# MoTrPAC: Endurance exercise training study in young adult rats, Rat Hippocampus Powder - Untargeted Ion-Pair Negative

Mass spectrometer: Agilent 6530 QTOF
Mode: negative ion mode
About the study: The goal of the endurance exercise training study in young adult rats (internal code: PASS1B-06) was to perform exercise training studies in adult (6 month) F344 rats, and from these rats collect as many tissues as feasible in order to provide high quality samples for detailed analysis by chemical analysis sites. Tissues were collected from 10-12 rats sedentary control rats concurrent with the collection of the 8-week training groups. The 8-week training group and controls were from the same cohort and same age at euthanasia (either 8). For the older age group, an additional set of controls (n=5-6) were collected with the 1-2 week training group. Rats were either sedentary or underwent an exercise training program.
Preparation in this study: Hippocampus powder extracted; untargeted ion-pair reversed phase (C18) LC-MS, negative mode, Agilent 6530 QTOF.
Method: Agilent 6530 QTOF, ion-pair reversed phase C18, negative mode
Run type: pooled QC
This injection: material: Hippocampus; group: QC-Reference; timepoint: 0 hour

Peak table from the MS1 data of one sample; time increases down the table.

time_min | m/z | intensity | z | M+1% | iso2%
13.44 | 687.036 | 3.3e3 | - | - | -
13.44 | 635.022 | 3.3e3 | - | - | -
13.44 | 643.037 | 3.0e3 | 1 | 52 | 98
13.44 | 823.047 | 2.7e3 | - | - | -
13.44 | 449.151 | 2.2e3 | - | - | -
13.44 | 692.047 | 2.2e3 | - | - | -
13.44 | 646.036 | 2.0e3 | - | - | -
13.44 | 769.217 | 2.0e3 | - | - | -
13.44 | 889.058 | 1.6e3 | - | - | -
13.44 | 800.064 | 1.3e3 | - | - | -
13.44 | 842.038 | 1.2e3 | - | - | -
13.44 | 959.054 | 1.1e3 | - | - | -
13.45 | 693.036 | 3.7e3 | - | - | -
13.45 | 651.026 | 3.4e3 | - | - | -
13.45 | 458.240 | 3.0e3 | - | - | -
13.45 | 684.239 | 2.8e3 | - | - | -
13.45 | 892.212 | 2.8e3 | 1 | 38 | -
13.45 | 847.053 | 2.6e3 | - | - | -
13.45 | 596.288 | 2.4e3 | - | - | -
13.45 | 865.053 | 2.3e3 | - | - | -
13.45 | 555.018 | 2.0e3 | - | - | -
13.45 | 796.042 | 1.8e3 | - | - | -
13.45 | 939.171 | 1.6e3 | - | - | -
13.45 | 624.034 | 1.5e3 | - | - | -
13.45 | 608.044 | 1.5e3 | - | - | -
13.45 | 802.056 | 1.5e3 | - | - | -
13.45 | 600.024 | 1.3e3 | - | - | -
13.47 | 747.041 | 3.6e3 | - | - | -
13.47 | 707.039 | 3.4e3 | - | - | -
13.47 | 723.039 | 3.3e3 | - | - | -
13.47 | 631.029 | 2.9e3 | - | - | -
13.47 | 625.028 | 2.9e3 | - | - | -
13.47 | 617.023 | 2.7e3 | - | - | -
13.47 | 861.051 | 2.5e3 | - | - | -
13.47 | 853.050 | 2.4e3 | - | - | -
13.47 | 690.041 | 2.2e3 | - | - | -
13.47 | 567.019 | 2.0e3 | - | - | -
13.47 | 854.195 | 2.0e3 | - | - | -
13.47 | 756.054 | 1.9e3 | - | - | -
13.47 | 666.036 | 1.9e3 | - | - | -
13.47 | 899.062 | 1.8e3 | - | - | -
13.47 | 885.057 | 1.8e3 | - | - | -
13.47 | 612.037 | 1.8e3 | - | - | -
13.47 | 905.070 | 1.6e3 | - | - | -
13.47 | 911.051 | 1.5e3 | - | - | -
13.47 | 395.245 | 1.4e3 | - | - | -
13.47 | 1024.147 | 1.3e3 | - | - | -
13.47 | 864.064 | 1.1e3 | - | - | -
13.49 | 715.038 | 4.0e3 | - | - | -
13.49 | 765.044 | 3.8e3 | 1 | 55 | -
13.49 | 793.047 | 3.5e3 | - | - | -
13.49 | 709.036 | 3.4e3 | - | - | -
13.49 | 691.036 | 3.4e3 | - | - | -
13.49 | 775.043 | 3.2e3 | - | - | -
13.49 | 749.044 | 3.0e3 | - | - | -
13.49 | 831.055 | 2.6e3 | 1 | 56 | -
13.49 | 591.022 | 2.5e3 | - | - | -
13.49 | 607.028 | 2.4e3 | - | - | -
13.49 | 851.051 | 2.4e3 | - | - | -
13.49 | 871.054 | 2.4e3 | - | - | -
13.49 | 857.053 | 2.0e3 | 1 | 61 | 97
13.49 | 907.060 | 1.7e3 | - | - | -
13.49 | 985.018 | 1.4e3 | - | - | -
13.49 | 840.048 | 1.3e3 | - | - | -
13.49 | 927.062 | 1.3e3 | - | - | -
13.49 | 487.006 | 1.3e3 | - | - | -
13.50 | 725.037 | 3.5e3 | 1 | 61 | -
13.50 | 757.042 | 3.4e3 | 1 | 58 | -
13.50 | 769.043 | 3.1e3 | - | - | -
13.50 | 813.049 | 2.8e3 | - | - | -
13.50 | 742.053 | 2.3e3 | - | - | -
13.50 | 845.050 | 2.3e3 | - | - | -
13.50 | 754.042 | 2.1e3 | - | - | -
13.50 | 545.013 | 2.0e3 | - | - | -
13.50 | 561.025 | 1.9e3 | - | - | -
13.50 | 553.017 | 1.8e3 | - | - | -
13.50 | 947.068 | 1.6e3 | - | - | -
13.50 | 915.061 | 1.6e3 | - | - | -
13.50 | 921.062 | 1.6e3 | - | - | -
13.50 | 933.060 | 1.6e3 | - | - | -
13.50 | 860.065 | 1.5e3 | - | - | -
13.50 | 696.046 | 1.5e3 | - | - | -
13.50 | 480.994 | 1.3e3 | - | - | -
13.52 | 745.037 | 3.7e3 | - | - | -
13.52 | 791.042 | 3.6e3 | - | - | -
13.52 | 316.921 | 3.2e3 | - | - | -
13.52 | 659.035 | 3.2e3 | - | - | -
13.52 | 731.036 | 3.1e3 | - | - | -
13.52 | 735.043 | 3.0e3 | - | - | -
13.52 | 613.029 | 2.8e3 | - | - | -
13.52 | 599.019 | 2.8e3 | - | - | -
13.52 | 811.050 | 2.8e3 | - | - | -
13.52 | 547.018 | 2.3e3 | - | - | -
13.52 | 869.055 | 2.3e3 | - | - | -
13.52 | 897.048 | 2.2e3 | - | - | -
13.52 | 875.063 | 2.1e3 | - | - | -
13.52 | 700.037 | 2.0e3 | - | - | -
13.52 | 708.048 | 1.9e3 | - | - | -
13.52 | 903.062 | 1.5e3 | - | - | -
13.52 | 923.056 | 1.4e3 | - | - | -
